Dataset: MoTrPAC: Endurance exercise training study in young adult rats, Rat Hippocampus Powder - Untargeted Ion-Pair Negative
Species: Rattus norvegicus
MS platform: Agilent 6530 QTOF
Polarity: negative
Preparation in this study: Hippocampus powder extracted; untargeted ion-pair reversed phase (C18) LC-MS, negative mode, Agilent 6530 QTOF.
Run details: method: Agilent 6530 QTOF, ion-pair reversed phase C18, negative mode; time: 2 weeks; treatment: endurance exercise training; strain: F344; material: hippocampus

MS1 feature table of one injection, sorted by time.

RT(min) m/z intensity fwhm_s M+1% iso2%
8.57 62.333 2.8e3 9 - -
8.57 61.777 2.7e3 8 - -
8.57 62.281 2.5e3 8 - -
8.57 62.227 2.2e3 6 - -
8.57 61.856 1.9e3 7 - -
8.57 61.010 1.9e3 7 - -
8.57 62.175 1.8e3 7 - -
8.57 81.991 1.5e3 6 - -
8.57 445.030 1.5e3 11 - -
8.57 75.222 1.4e3 4 - -
8.57 466.014 1.4e3 11 - -
8.57 81.753 1.1e3 6 - -
8.57 62.573 1.0e3 5 - -
8.58 1059.159 4.4e3 8 70 -
8.58 1065.170 4.3e3 11 24 -
8.58 368.038 3.9e3 12 - -
8.58 709.123 3.3e3 4 - -
8.58 1182.121 3.1e3 8 37 -
8.58 63.454 3.0e3 8 - -
8.58 461.997 2.8e3 11 - -
8.58 558.064 2.0e3 10 - -
8.58 81.872 2.0e3 6 - -
8.58 67.033 1.6e3 7 - -
8.58 60.907 1.5e3 7 - -
8.58 65.233 1.5e3 8 - -
8.58 63.505 1.3e3 4 - -
8.58 64.638 1.2e3 6 - -
8.60 1081.138 4.5e3 10 39 -
8.60 899.625 3.7e3 6 25 -
8.60 1160.139 3.5e3 11 - -
8.60 731.078 3.3e3 13 33 -
8.60 896.616 3.2e3 10 - -
8.60 794.060 3.2e3 13 49 -
8.60 1084.648 2.8e3 6 - -
8.60 1081.641 2.6e3 11 69 -
8.60 797.103 2.2e3 13 - -
8.60 1080.137 2.1e3 12 - -
8.60 749.040 1.6e3 11 - -
8.60 1092.132 1.3e3 11 125 -
8.60 1162.084 1.1e3 5 - -
8.62 606.086 3.9e3 9 30 -
8.62 1118.083 2.2e3 7 - -
8.62 1057.185 1.7e3 10 - -
8.62 410.054 1.5e3 13 - -
8.62 953.145 1.2e3 12 - -
8.62 472.086 1.1e3 7 - -
8.63 546.064 4.7e3 6 - -
8.63 526.028 3.5e3 15 - -
8.63 1163.105 3.1e3 8 49 -
8.63 1106.126 2.4e3 9 59 -
8.63 816.049 2.1e3 11 43 -
8.63 453.016 2.1e3 16 - -
8.63 822.060 1.9e3 9 - -
8.63 586.049 1.8e3 7 - -
8.63 1128.116 1.4e3 9 - -
8.63 611.005 1.2e3 15 - -
8.63 550.988 1.2e3 8 - -
8.63 1191.104 1.1e3 6 - -
8.63 915.109 1.1e3 5 - -
8.63 1198.094 1.1e3 7 - -
8.63 1122.097 1.1e3 5 - -
8.65 983.994 3.4e3 29 - -
8.65 535.019 2.9e3 11 28 -
8.65 1185.094 2.3e3 7 43 -
8.65 819.084 2.2e3 14 - -
8.65 835.058 2.1e3 17 - -
8.65 879.039 1.7e3 9 - -
8.65 529.003 1.7e3 16 - -
8.65 614.046 1.4e3 10 - -
8.65 617.025 1.0e3 12 - -
8.67 516.012 3.9e3 11 21 -
8.67 885.055 3.2e3 10 39 22
8.67 608.029 2.1e3 9 - -
8.67 1011.311 2.0e3 11 60 -
8.67 970.031 2.0e3 8 - -
8.67 537.993 1.5e3 7 - -
8.67 964.014 1.4e3 5 - -
8.67 560.080 1.2e3 5 - -
8.67 901.024 1.2e3 8 - -
8.68 548.010 1.0e3 14 - -
8.70 600.988 1.9e3 12 - -
8.72 463.011 1.1e3 22 - -
8.73 853.218 1.9e3 7 - -
8.75 61.989 4.4e3 27 - -
8.75 685.965 1.1e3 18 - -
8.75 875.199 1.1e3 6 59 -
8.78 306.077 2.3e3 9 - -
8.78 528.137 1.4e3 8 - -
8.78 608.101 1.1e3 6 - -
8.83 505.000 1.2e3 20 - -
8.87 1051.946 1.1e3 8 - -
8.90 507.975 1.1e3 11 - -
8.97 328.047 1.9e3 5 - -
8.97 528.138 1.8e3 4 - -
8.98 962.182 4.4e3 4 40 23
8.98 306.077 4.3e3 6 12 -
8.98 1002.172 4.1e3 7 46 -
8.98 1024.151 2.1e3 3 - -
8.98 996.173 1.8e3 4 - -
8.98 853.221 1.0e3 4 - -
9.00 844.359 2.2e3 10 - -
9.00 671.077 2.1e3 14 - -
9.00 740.084 2.0e3 6 - -
9.00 1118.308 1.6e3 4 - -
9.00 734.066 1.6e3 5 - -
9.00 984.164 1.6e3 5 - -
9.00 753.084 1.4e3 13 - -
9.00 802.312 1.2e3 11 - -
9.02 1090.751 1.6e3 9 104 -
9.02 1101.748 1.4e3 6 - -
9.02 939.202 1.1e3 14 94 -
9.03 948.171 1.5e3 9 - -
9.03 928.211 1.4e3 7 80 -
9.03 950.177 1.0e3 5 - -
9.05 652.171 4.5e3 9 25 15
9.07 261.073 2.8e3 8 - -
9.07 275.090 1.5e3 6 - -
9.08 636.128 2.7e3 11 28 -
9.08 961.201 1.3e3 9 - -
9.10 667.065 2.8e3 11 - -
9.10 669.062 1.7e3 10 - -
9.10 1007.240 1.7e3 7 - -
9.10 1166.272 1.4e3 7 39 -
9.10 895.204 1.4e3 9 - -
9.10 395.090 1.3e3 6 - -
9.10 303.123 1.2e3 5 - -
9.10 651.097 1.1e3 12 - -
9.12 773.197 2.1e3 7 51 -
9.12 677.090 2.0e3 13 - -
9.12 247.058 1.9e3 5 - -
9.12 650.098 1.6e3 11 - -
9.12 1102.243 1.2e3 9 - -
9.13 881.191 1.6e3 8 56 -
9.13 974.204 1.5e3 13 - -
9.15 1119.235 1.6e3 5 39 -
9.15 903.172 1.1e3 6 52 -
9.17 1038.020 4.0e3 7 23 -
9.17 397.036 2.4e3 6 - -
9.17 1097.250 2.4e3 5 60 44
9.17 762.068 1.2e3 8 - -
9.17 486.064 1.1e3 9 - -
9.18 279.010 2.5e3 6 - -
9.18 1148.219 1.5e3 5 45 -
9.18 1170.201 1.1e3 7 92 -
9.18 257.027 1.0e3 6 - -
9.20 117.020 3.5e3 8 - -
9.23 822.180 4.6e3 7 46 60
9.23 844.162 3.7e3 6 41 -
9.23 866.143 2.3e3 6 35 86
9.23 304.061 2.1e3 6 - -
9.23 768.126 1.6e3 10 - -
9.23 1055.202 1.5e3 5 45 95
9.23 1077.180 1.4e3 5 47 88
9.23 564.064 1.3e3 8 - -
9.23 982.014 1.0e3 13 - -
9.25 557.092 1.2e3 5 - -
9.27 236.023 1.8e3 6 - -
9.27 1035.208 1.0e3 4 - -
9.28 61.989 3.3e3 7 - -
9.28 720.100 2.7e3 5 - -
9.28 717.124 2.3e3 4 - -
9.28 960.203 2.1e3 6 40 -
9.28 404.151 2.0e3 4 - -
9.28 982.185 1.9e3 6 38 -
9.28 805.075 1.6e3 4 - -
9.28 711.106 1.3e3 5 - -
9.28 931.133 1.2e3 4 - -
9.30 837.088 3.7e3 4 - -
9.30 783.096 1.8e3 5 31 -
9.30 322.044 1.7e3 5 - -
9.30 714.086 1.6e3 5 37 -
9.32 711.029 4.2e3 3 - -
9.32 798.064 1.9e3 5 69 -
9.32 648.034 1.4e3 4 - -
9.32 756.983 1.2e3 4 - -
9.33 1197.047 2.2e3 7 - -
9.33 951.132 1.8e3 7 37 -
9.33 650.028 1.5e3 5 - -
9.35 133.014 2.9e3 5 - -
9.35 1177.199 1.9e3 8 42 -
9.35 1054.018 1.5e3 4 - -
9.35 912.110 1.5e3 6 - -
9.35 1191.034 1.3e3 6 - -
9.38 787.111 3.6e3 3 - -
9.38 981.089 3.3e3 9 - -
9.38 330.045 3.0e3 4 - -
9.38 664.972 1.9e3 6 - -
9.38 810.171 1.5e3 5 - -
9.38 1020.110 1.2e3 6 - -
9.40 823.081 1.8e3 5 - -
9.42 819.073 3.6e3 7 38 -
9.42 778.047 2.6e3 8 - -
9.42 841.059 1.9e3 8 49 -
9.42 1016.098 1.9e3 9 43 32
9.42 975.109 1.6e3 9 - -
9.43 994.115 2.2e3 7 45 -
9.43 1096.046 1.6e3 13 - -
9.45 521.106 3.6e3 11 - -
9.45 931.159 2.1e3 8 - -
9.45 1038.084 1.9e3 8 - -
9.45 764.088 1.8e3 8 - -
9.45 325.072 1.8e3 5 - -
9.45 88.041 1.5e3 8 - -
9.45 954.139 1.4e3 6 - -
9.45 726.032 1.3e3 11 - -
9.47 742.113 3.1e3 6 - -
9.47 499.129 2.1e3 7 - -
9.47 732.066 2.1e3 5 - -
9.47 755.109 1.7e3 7 - -
9.47 935.088 1.1e3 10 - -
9.47 477.148 1.1e3 6 48 -
9.47 890.135 1.1e3 8 59 -
9.48 1044.096 1.5e3 9 - -
9.48 284.089 1.4e3 6 - -
9.50 580.057 1.9e3 10 45 -
9.50 976.116 1.7e3 12 - -
9.50 505.061 1.7e3 9 - -
9.52 387.044 3.3e3 12 - -
9.52 543.087 2.3e3 8 - -
9.52 546.107 1.9e3 8 - -
9.52 718.142 1.6e3 6 - -
9.52 998.099 1.3e3 12 - -
9.52 491.028 1.3e3 7 - -
9.52 615.087 1.2e3 7 - -
9.53 1095.044 3.8e3 14 - -
9.53 1004.116 3.8e3 6 42 -
9.53 1000.110 3.5e3 5 33 -
9.53 708.105 3.0e3 7 53 -
9.53 612.064 2.6e3 7 33 -
9.53 905.130 1.9e3 11 - -
9.53 645.098 1.8e3 7 - -
9.53 907.071 1.7e3 4 - -
9.53 759.112 1.6e3 7 - -
9.53 937.149 1.5e3 7 80 -
9.53 710.040 1.5e3 6 - -
9.53 959.124 1.3e3 5 56 44
9.53 978.121 1.2e3 5 - -
9.53 435.119 1.0e3 10 - -
9.53 935.138 1.0e3 6 56 -
9.55 1028.107 3.6e3 5 42 -
9.55 415.035 3.1e3 8 - -
9.55 130.051 1.8e3 13 - -
9.55 740.118 1.7e3 7 44 -
9.55 1026.098 1.6e3 7 - -
9.55 1177.153 1.6e3 7 71 -
9.55 481.050 1.4e3 6 - -
9.55 1020.088 1.4e3 5 - -
9.55 742.045 1.3e3 11 - -
9.57 409.021 1.5e3 7 - -
9.58 456.049 3.9e3 6 21 -
9.58 653.078 2.1e3 5 50 -
9.58 675.062 1.7e3 6 - -
9.58 478.029 1.6e3 6 - -
9.58 540.056 1.2e3 10 - -
9.58 450.032 1.1e3 8 - -
9.58 697.042 1.1e3 5 - -
9.58 673.053 1.0e3 5 - -
9.60 1169.129 2.1e3 6 53 51
9.60 618.085 1.5e3 5 - -
9.60 1193.108 1.1e3 7 - -
9.62 777.076 4.5e3 5 35 -
9.62 1147.145 2.6e3 5 45 -
9.62 974.105 1.9e3 4 - -
9.62 610.057 1.4e3 7 - -
9.62 659.117 1.4e3 9 - -
9.62 927.109 1.1e3 13 86 32
9.62 771.059 1.0e3 6 - -
9.63 665.022 3.9e3 7 - -
9.63 1183.080 3.7e3 6 37 18
9.63 906.123 2.0e3 8 - -
9.63 961.083 1.8e3 6 - -
9.63 404.149 1.4e3 8 - -
9.63 832.034 1.4e3 7 - -
9.63 392.115 1.3e3 5 - -
9.63 1192.194 1.3e3 5 - -
9.63 799.059 1.3e3 5 - -
9.63 862.053 1.2e3 7 44 -
9.63 1170.210 1.0e3 7 - -
9.65 834.089 4.4e3 6 34 -
9.65 856.070 3.4e3 5 38 -
9.65 810.050 2.7e3 8 - -
9.65 1084.088 2.5e3 5 51 -
9.65 1106.073 2.1e3 6 55 -
9.65 1177.070 1.8e3 4 - -
9.65 662.048 1.7e3 7 38 -
9.65 1155.086 1.5e3 5 44 -
9.65 884.141 1.2e3 8 - -
9.65 750.002 1.2e3 8 - -
9.65 661.031 1.2e3 5 - -
9.65 1191.099 1.1e3 5 74 -
9.67 207.015 4.7e3 7 - -
9.67 382.101 4.1e3 6 23 -
9.67 135.030 2.1e3 7 - -
9.67 138.971 1.6e3 7 - -
9.67 917.120 1.3e3 8 - -
9.67 939.108 1.1e3 7 - -
9.67 963.151 1.1e3 6 - -
9.67 547.003 1.1e3 7 - -
9.67 1039.039 1.1e3 9 92 52
9.67 497.104 1.1e3 6 - -
9.68 1130.075 3.9e3 6 42 22
9.68 718.040 3.8e3 6 17 -
9.68 672.019 2.8e3 6 - -
9.68 1152.052 2.4e3 4 53 -
9.68 1067.034 1.9e3 6 - -
9.68 740.024 1.6e3 4 - -
9.68 709.033 1.5e3 8 - -
9.68 990.027 1.2e3 6 - -
9.68 941.094 1.2e3 4 - -
9.68 845.037 1.1e3 5 - -
9.68 1061.025 1.1e3 5 - -
9.68 833.039 1.1e3 5 - -
9.68 639.045 1.0e3 5 - -
9.70 962.069 3.9e3 6 37 -
9.70 984.043 3.7e3 5 23 -
9.70 678.098 2.5e3 7 32 -
9.70 464.000 2.4e3 8 - -
9.70 801.081 1.8e3 5 34 -
9.70 146.966 1.7e3 11 - -
9.70 325.071 1.4e3 4 - -
9.70 1174.038 1.0e3 6 - -
9.72 868.002 4.6e3 5 37 -
9.72 929.006 3.8e3 6 27 -
9.72 889.983 1.8e3 6 - -
9.72 766.042 1.3e3 8 - -
9.72 548.979 1.2e3 7 - -
9.72 694.001 1.2e3 8 - -
9.73 504.078 3.7e3 7 26 -
9.73 526.994 2.5e3 7 - -
9.73 807.000 2.2e3 5 - -
9.73 649.991 1.5e3 5 - -
9.73 682.128 1.5e3 15 - -
9.73 950.991 1.3e3 5 - -
9.73 487.974 1.2e3 9 - -
9.73 1093.019 1.1e3 4 - -
9.75 628.011 2.5e3 5 - -
9.75 184.986 1.7e3 6 - -
9.77 61.989 4.2e3 9 - -
9.77 59.014 1.9e3 8 - -
9.77 369.276 1.6e3 8 - -
9.77 849.025 1.2e3 9 - -
9.77 588.991 1.0e3 4 - -
9.78 1185.092 3.9e3 6 57 -
9.78 827.045 2.6e3 5 - -
9.78 928.060 2.1e3 5 - -
9.78 195.993 1.3e3 9 - -
9.78 708.145 1.3e3 7 - -
9.80 764.051 4.5e3 7 41 -
9.80 605.108 3.6e3 5 30 -
9.80 959.986 2.5e3 6 - -
9.80 884.003 1.3e3 4 - -
9.80 561.966 1.3e3 4 - -
9.80 539.985 1.3e3 6 - -
9.82 1180.030 1.3e3 4 54 56
9.82 938.007 1.1e3 4 - -
9.83 194.928 3.5e3 7 - -
9.83 696.143 2.7e3 7 33 -
9.83 1107.143 2.6e3 7 45 -
9.83 806.049 2.4e3 4 - -
9.83 306.077 2.1e3 10 - -
9.83 1129.118 1.6e3 3 - -
9.83 266.959 1.4e3 7 - -
9.83 1126.041 1.3e3 7 - -
9.83 771.076 1.2e3 4 - -
9.83 1102.078 1.0e3 4 - -
9.83 1068.121 1.0e3 4 - -
9.85 1048.076 4.8e3 5 - -
9.85 96.961 4.4e3 5 - -
9.85 1104.045 3.9e3 6 39 -
9.85 782.015 3.7e3 10 - -
9.85 798.935 3.5e3 6 - -
9.85 820.915 2.4e3 4 - -
9.85 742.991 1.2e3 10 - -
9.85 847.134 1.1e3 5 - -
9.85 1045.135 1.1e3 5 - -
9.87 436.957 3.1e3 5 - -
9.87 641.204 2.1e3 8 26 -
9.87 1169.093 1.8e3 7 - -
9.87 907.947 1.7e3 5 - -
9.87 1160.912 1.6e3 4 - -
9.87 1138.931 1.5e3 4 - -
9.87 360.971 1.5e3 9 - -
9.87 1084.926 1.4e3 8 - -
9.87 1135.106 1.2e3 8 - -
9.87 1081.989 1.1e3 7 - -
9.87 886.965 1.1e3 4 - -
9.88 523.990 4.1e3 7 24 -
9.88 722.949 3.6e3 9 - -
9.88 1113.127 3.6e3 9 51 -
9.88 1056.932 1.5e3 6 - -
9.88 596.017 1.3e3 5 - -
9.88 1165.955 1.3e3 9 - -
9.88 1122.010 1.1e3 7 - -
9.88 78.961 1.1e3 8 - -
9.90 720.012 3.7e3 6 - -
9.90 441.041 2.4e3 8 - -
9.90 685.003 1.9e3 5 - -
9.90 716.937 1.4e3 8 - -
9.90 982.015 1.1e3 15 - -
9.92 681.072 3.4e3 8 26 -
